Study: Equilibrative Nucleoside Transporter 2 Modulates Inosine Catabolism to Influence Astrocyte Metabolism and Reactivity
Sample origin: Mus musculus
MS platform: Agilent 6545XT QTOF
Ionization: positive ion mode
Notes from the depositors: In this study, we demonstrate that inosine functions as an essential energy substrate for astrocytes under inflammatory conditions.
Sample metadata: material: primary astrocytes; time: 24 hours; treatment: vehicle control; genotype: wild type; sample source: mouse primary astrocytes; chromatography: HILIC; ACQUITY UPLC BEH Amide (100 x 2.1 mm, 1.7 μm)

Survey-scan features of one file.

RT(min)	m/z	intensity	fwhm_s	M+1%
0.80	659.284	1.9e3	2	31
0.80	675.259	1.8e3	2	-
0.81	654.331	1.9e4	2	23
0.81	695.357	1.3e4	2	28
0.81	59.060	6.7e3	3	-
0.81	589.325	3.6e3	2	28
0.81	637.303	2.1e3	3	31
0.82	371.100	2.9e3	3	29
0.82	444.378	2.4e3	2	-
0.82	531.272	2.4e3	3	33
0.82	463.129	2.4e3	3	35
0.82	543.341	2.2e3	2	-
0.82	223.063	2.0e3	3	-
0.82	548.299	1.8e3	3	27
0.82	554.174	1.8e3	3	38
0.82	502.315	1.7e3	2	-
0.82	313.273	1.6e3	2	-
0.83	434.312	2.1e4	2	16
0.83	491.358	2.0e4	2	-
0.83	473.264	1.8e4	2	21
0.83	398.240	8.7e3	2	21
0.83	437.193	3.4e3	2	-
0.83	485.288	1.5e3	2	-
0.84	393.287	4.1e5	2	19
0.84	376.260	1.9e5	2	14
0.84	119.086	7.0e3	3	9
0.84	135.081	2.4e3	3	-
0.84	281.137	2.1e3	3	-
0.85	415.211	7.7e4	3	16
0.85	432.237	2.2e4	2	18
0.85	135.016	5.7e3	19	-
0.85	370.978	2.8e3	9	-
0.85	721.925	2.4e3	7	-
0.85	368.982	2.5e3	9	-
0.85	288.288	2.2e3	4	15
0.85	487.961	1.7e3	8	-
0.86	723.922	1.7e3	8	-
0.93	215.125	3.9e3	5	9
0.93	273.166	1.9e3	2	-
0.95	137.013	1.7e3	18	-
0.95	98.975	7.7e3	5	-
0.95	124.024	2.0e3	5	-
0.96	82.997	2.6e3	4	14
0.97	157.083	8.5e3	3	6
0.98	224.128	6.0e3	13	11
1.04	118.086	2.6e3	17	-
1.11	195.123	3.7e3	4	9
1.11	239.148	3.5e3	4	-
1.11	181.026	2.6e3	11	-
1.11	217.104	2.4e3	3	-
1.11	283.174	2.1e3	3	-
1.12	227.175	4.0e3	4	14
1.12	187.053	2.6e3	4	-
1.12	89.059	2.5e3	5	-
1.13	312.977	1.5e5	3	8
1.13	344.019	2.5e4	3	9
1.13	366.000	1.5e3	4	-
1.14	298.096	7.5e3	3	10
1.14	136.062	2.5e3	3	-
1.14	346.031	1.7e3	4	-
1.24	157.083	3.0e4	4	4
1.24	387.101	2.1e3	4	-
1.25	199.984	6.2e5	7	6
1.25	122.097	2.8e5	4	6
1.25	253.008	5.4e4	4	6
1.25	142.962	4.6e4	6	4
1.25	136.112	3.4e4	4	7
1.25	116.016	3.1e4	6	5
1.25	116.983	1.4e4	6	4
1.25	150.128	8.4e3	4	10
1.25	121.088	3.4e3	4	-
1.25	74.096	1.7e3	5	-
1.25	148.111	1.6e3	4	-
1.25	235.019	1.5e3	6	-
1.26	231.026	1.7e6	6	9
1.26	156.139	1.1e5	4	6
1.26	174.004	9.3e4	6	5
1.26	116.107	2.7e4	5	6
1.26	142.122	2.5e4	4	8
1.26	58.065	1.1e4	5	-
1.26	84.974	7.7e3	6	-
1.26	268.981	4.3e3	3	10
1.26	114.967	3.5e3	7	8
1.26	386.156	3.5e3	4	24
1.26	123.080	3.0e3	7	-
1.26	108.080	3.0e3	4	-
1.26	180.175	1.9e3	4	-
1.26	107.072	1.5e3	5	-
1.27	192.160	3.4e4	5	7
1.27	164.143	3.2e3	4	14
1.27	124.086	2.0e3	4	-
1.27	162.127	1.7e3	5	-
1.28	70.029	2.2e3	4	-
1.28	101.070	1.8e3	4	-
1.28	100.075	1.7e3	5	-
1.28	237.195	1.5e3	5	-
1.29	138.091	2.9e4	2	-
1.29	111.091	1.5e4	2	5
1.29	228.116	6.0e3	2	11
1.29	130.086	3.7e3	2	-
1.29	196.169	3.0e3	2	-
1.29	247.019	2.6e3	2	-
1.29	96.068	2.4e3	3	-
1.29	119.086	2.0e3	2	-
1.29	281.160	1.7e3	2	-
1.30	312.978	1.7e6	2	13
1.30	344.020	7.5e5	2	12
1.30	227.176	8.5e4	2	10
1.30	239.149	8.2e4	2	5
1.30	195.123	6.8e4	2	5
1.30	283.175	4.5e4	2	7
1.30	123.055	3.4e4	2	4
1.30	187.053	3.0e4	2	4
1.30	89.060	2.7e4	2	3
1.30	388.254	2.4e4	2	-
1.30	229.009	2.1e4	2	5
1.30	286.997	1.6e4	2	9
1.30	432.279	1.6e4	2	-
1.30	217.104	1.4e4	2	7
1.30	133.086	1.3e4	2	-
1.30	327.200	1.2e4	2	-
1.30	83.060	1.1e4	3	-
1.30	300.201	1.1e4	2	-
1.30	367.132	9.8e3	2	-
1.30	476.306	9.2e3	2	-
1.30	202.179	9.0e3	2	-
1.30	97.076	7.7e3	2	-
1.30	459.118	7.5e3	2	-
1.30	261.130	7.3e3	2	-
1.30	312.046	7.1e3	2	-
1.30	213.032	6.8e3	2	-
1.30	100.112	6.6e3	2	-
1.30	520.331	6.5e3	2	-
1.30	347.018	5.1e3	2	-
1.30	502.291	4.6e3	2	28
1.30	177.112	4.4e3	2	-
1.30	347.034	4.3e3	2	-
1.30	316.970	4.2e3	2	-
1.30	564.357	4.1e3	2	-
1.30	257.971	4.0e3	2	-
1.30	147.988	3.6e3	2	-
1.30	371.226	3.1e3	2	-
1.30	300.278	3.0e3	2	33
1.30	249.157	3.0e3	2	-
1.30	305.157	3.0e3	2	-
1.30	143.081	2.8e3	2	-
1.30	59.060	2.8e3	4	-
1.30	393.150	2.7e3	2	-
1.30	297.100	2.6e3	2	-
1.30	139.123	2.5e3	3	-
1.30	604.351	2.3e3	2	-
1.30	400.341	2.2e3	1	-
1.30	516.300	2.1e3	1	-
1.30	110.071	2.1e3	8	-
1.30	285.227	2.0e3	2	-
1.30	134.083	1.9e3	2	-
1.30	244.263	1.9e3	2	-
1.30	281.003	1.8e3	2	-
1.30	172.144	1.7e3	1	-
1.30	472.273	1.7e3	1	-
1.30	181.990	1.6e3	2	-
1.30	153.138	1.6e3	2	-
1.30	366.001	1.8e5	2	8
1.30	125.071	4.5e4	2	-
1.30	402.072	2.7e4	2	13
1.30	381.974	2.1e4	2	10
1.30	157.097	1.3e4	2	-
1.30	151.096	8.1e3	2	-
1.30	173.078	5.3e3	2	-
1.30	340.259	4.3e3	2	-
1.30	82.065	3.4e3	2	-
1.30	108.044	3.3e3	2	-
1.30	80.050	3.1e3	2	-
1.30	99.055	1.9e3	3	-
1.30	131.027	1.7e3	2	-
1.31	298.097	3.3e5	2	8
1.31	136.062	6.0e4	2	4
1.31	453.343	5.9e3	2	20
1.31	82.052	4.3e3	4	-
1.31	259.950	3.7e3	2	-
1.31	81.045	2.5e3	3	-
1.31	119.035	2.0e3	2	-
1.32	111.055	1.8e4	5	5
1.33	130.159	2.2e3	4	-
1.35	253.202	3.6e3	5	12
1.35	132.065	2.6e3	6	-
1.35	200.139	2.0e3	5	-
1.35	100.040	1.7e3	7	-
1.37	175.053	5.5e3	4	7
1.38	226.180	1.2e4	3	-
1.38	266.172	4.4e3	3	15
1.38	174.075	2.9e3	5	-
1.43	255.181	9.7e4	4	7
1.43	386.084	3.5e4	4	11
1.43	181.108	1.1e4	6	9
1.44	155.117	2.5e3	6	-
1.46	81.045	6.3e3	7	-
1.47	167.093	1.2e5	6	5
1.47	139.097	4.9e3	7	9
1.47	100.075	3.1e3	9	-
1.48	314.991	3.3e3	6	14
1.48	122.071	2.0e3	6	-
1.50	134.081	1.5e3	8	-
1.50	86.060	1.5e3	37	-
1.50	128.070	2.9e3	8	-
1.50	284.994	2.2e3	7	-
1.52	132.012	4.7e4	7	3
1.58	97.065	1.6e3	35	-
1.58	213.032	1.6e3	7	-
1.62	125.071	7.8e3	9	8
1.62	126.055	1.7e3	10	-
1.64	150.055	2.6e3	12	16
1.65	143.081	9.5e3	9	-
1.69	136.063	9.0e5	8	4
1.69	92.024	2.6e3	8	-
1.69	94.040	1.6e3	9	-
1.70	119.035	2.6e4	8	-
1.70	109.051	3.8e3	9	-
1.73	260.185	2.0e3	11	-
1.74	144.927	1.9e3	33	-
1.75	116.106	5.8e3	11	9
1.75	99.081	2.9e3	12	-
1.75	138.066	2.8e3	20	-
1.75	128.953	2.4e3	20	-
1.77	197.103	1.6e3	5	-
1.78	58.065	2.5e3	11	-
1.80	268.103	1.6e4	12	9
1.80	115.123	2.1e3	25	-
1.81	98.096	3.9e3	28	-
1.82	127.123	3.5e3	28	-
1.82	224.128	3.5e3	36	-
1.82	86.096	2.0e3	34	-
1.83	114.067	4.5e5	10	3
1.83	215.223	3.5e4	5	7
1.83	227.223	2.4e4	24	10
1.83	84.081	2.2e4	26	4
1.83	158.165	1.8e4	24	9
1.83	203.223	1.0e4	27	11
1.83	129.138	9.2e3	30	8
1.83	112.112	3.6e3	32	9
1.84	146.165	1.3e4	28	-
1.84	89.108	6.5e3	27	-
1.84	121.040	5.0e3	10	10
1.84	72.081	4.9e3	30	-
1.84	141.138	3.9e3	23	10
1.85	226.082	3.8e3	9	-
1.85	159.028	3.4e3	4	-
1.86	112.051	5.9e3	9	-
1.86	118.086	2.4e3	37	-
1.88	137.046	2.1e5	3	3
1.88	239.015	2.8e3	8	-
1.88	110.035	2.3e3	3	-
1.88	127.073	2.0e3	3	-
1.88	246.170	1.9e3	5	-
1.88	231.080	1.9e3	4	-
1.89	201.087	2.3e3	2	-
1.89	149.023	1.6e3	2	-
1.90	200.047	3.4e4	2	6
1.90	154.042	1.7e4	2	7
1.90	119.072	2.0e3	2	-
2.04	52.087	1.6e3	13	-
2.06	177.043	6.3e3	12	-
2.06	179.040	5.8e3	12	-
2.06	340.047	1.9e3	15	-
2.07	88.064	3.2e3	13	-
2.07	285.046	3.1e3	14	-
2.07	105.090	2.6e3	13	-
2.07	232.043	1.7e3	13	-
2.08	338.049	2.5e3	15	-
2.09	287.044	1.9e3	14	-
2.09	283.049	1.8e3	14	-
2.11	137.045	1.2e4	5	4
2.11	233.004	1.7e3	3	-
2.11	183.996	1.5e3	6	-
2.12	112.051	3.6e3	5	-
2.12	114.066	1.7e3	43	-
2.12	181.999	1.6e3	5	-
2.13	136.062	2.6e3	9	-
2.18	114.037	1.4e4	4	5
2.18	155.081	1.7e3	6	-
2.18	140.016	1.5e3	5	-
2.19	217.064	1.5e5	4	5
2.19	186.022	2.1e4	4	6
2.19	201.087	2.1e4	5	7
2.19	100.021	2.0e4	5	5
2.19	172.006	7.0e3	5	6
2.19	185.038	3.8e3	5	-
2.19	160.042	3.1e3	4	-
2.19	199.053	2.9e3	4	10
2.19	223.068	1.9e3	5	-
2.19	315.111	1.6e3	5	-
2.19	203.049	6.4e4	5	6
2.19	146.027	1.1e4	5	5
2.19	99.055	6.6e3	5	5
2.19	225.030	5.0e3	5	8
2.19	58.995	2.1e3	6	-
2.19	144.065	2.1e3	6	-
2.19	98.060	1.6e3	7	-
2.20	120.081	3.5e4	6	6
2.20	230.131	1.1e4	7	-
2.20	77.038	1.9e3	8	-
2.21	273.174	8.9e4	6	8
2.21	185.074	6.4e3	7	10
2.21	232.154	3.9e3	9	-
2.21	166.086	3.8e3	6	-
2.21	103.054	3.4e3	6	8
2.21	187.089	2.0e3	7	-
2.23	135.030	2.7e3	9	-
2.24	187.071	5.7e3	6	-
2.24	334.052	5.6e4	4	8
2.24	356.034	4.8e3	4	10
2.24	247.074	1.7e3	6	-
2.25	188.070	7.9e3	7	11
2.25	159.091	3.5e3	7	14
2.25	147.988	2.2e3	5	-
2.26	271.085	7.7e3	4	11
2.27	152.057	3.0e4	9	4
2.27	182.055	4.2e3	4	9
2.27	110.071	2.4e3	7	-
2.32	174.038	2.7e3	10	-
2.32	97.076	1.8e3	46	-
2.33	138.091	2.9e3	47	-
2.33	357.133	2.3e3	10	-
2.34	260.069	1.1e4	4	9
2.34	282.051	2.2e3	4	-
2.34	379.114	1.9e3	9	26
2.35	214.017	2.4e4	4	7
2.35	84.045	8.9e3	4	4
2.35	133.043	2.8e3	4	9
2.35	58.065	2.3e3	38	-
2.35	103.086	1.5e3	18	-
2.35	84.974	1.5e3	5	-
2.36	262.085	4.4e4	4	6
2.36	284.067	3.1e4	4	7
2.36	244.075	3.0e4	4	-
2.36	130.050	1.5e4	4	6
2.36	231.043	1.4e4	4	8
2.36	245.059	1.3e4	4	-
2.36	227.048	8.8e3	4	10
2.36	112.051	8.6e3	10	-
2.36	116.016	7.5e3	4	5
2.36	147.076	3.6e3	4	-
2.36	116.106	3.3e3	44	8
2.36	117.065	3.2e3	4	-
2.36	300.040	3.1e3	4	-
2.36	185.038	2.3e3	4	-
2.37	303.185	2.2e3	8	17
2.38	223.020	2.4e3	4	-
2.38	128.016	2.0e3	4	-
2.39	139.097	4.7e3	7	7
2.39	242.099	1.9e3	4	-
2.39	220.118	4.6e3	4	10
2.39	187.108	2.1e3	4	-
2.39	127.086	1.9e3	4	-
2.40	98.975	1.9e3	27	-
2.42	146.165	7.3e3	18	8
2.42	500.136	5.6e3	3	19
2.42	81.045	2.3e3	8	-
2.43	128.953	1.9e3	8	-
2.44	189.033	6.1e3	3	6
2.44	335.105	3.5e3	3	17
2.44	282.119	2.8e3	6	18
2.46	187.071	5.1e3	4	-
2.46	150.077	2.1e3	6	-
2.48	112.112	3.9e3	19	-
2.49	129.138	1.2e4	18	7
2.49	132.102	7.7e3	8	7
2.49	203.222	7.0e3	16	-
2.49	122.081	6.1e3	8	-
2.49	115.123	3.2e3	23	-
2.49	203.048	5.2e3	3	-
2.49	104.071	2.5e3	22	-
2.49	129.010	2.4e3	5	-
2.50	216.042	1.4e5	4	5
2.50	170.037	1.2e5	4	5
2.50	86.096	5.9e4	8	4
2.50	199.016	3.5e4	4	6
2.50	157.005	1.7e4	4	6
2.50	135.068	7.3e3	4	9
2.50	181.005	4.7e3	4	-
2.50	139.123	4.4e3	45	-
2.50	153.010	3.6e3	5	-
2.50	134.060	3.4e3	5	-
2.50	260.006	2.8e3	6	-
2.50	123.081	1.8e3	44	-
2.51	342.123	1.6e4	2	10
2.51	200.094	7.1e3	16	18
2.51	97.065	1.8e3	43	-
2.52	204.043	1.3e4	3	8
2.52	101.017	6.5e3	3	-
2.52	69.070	1.7e3	8	-
2.53	84.081	4.2e4	23	4
2.53	215.223	4.1e4	15	-
2.53	141.138	6.9e3	23	-
2.53	228.225	4.2e3	39	-
2.53	158.117	3.3e3	9	-
2.53	159.168	1.7e3	20	-
2.54	98.096	7.7e3	29	-
2.54	127.123	6.5e3	24	-
2.54	198.086	4.4e3	3	-
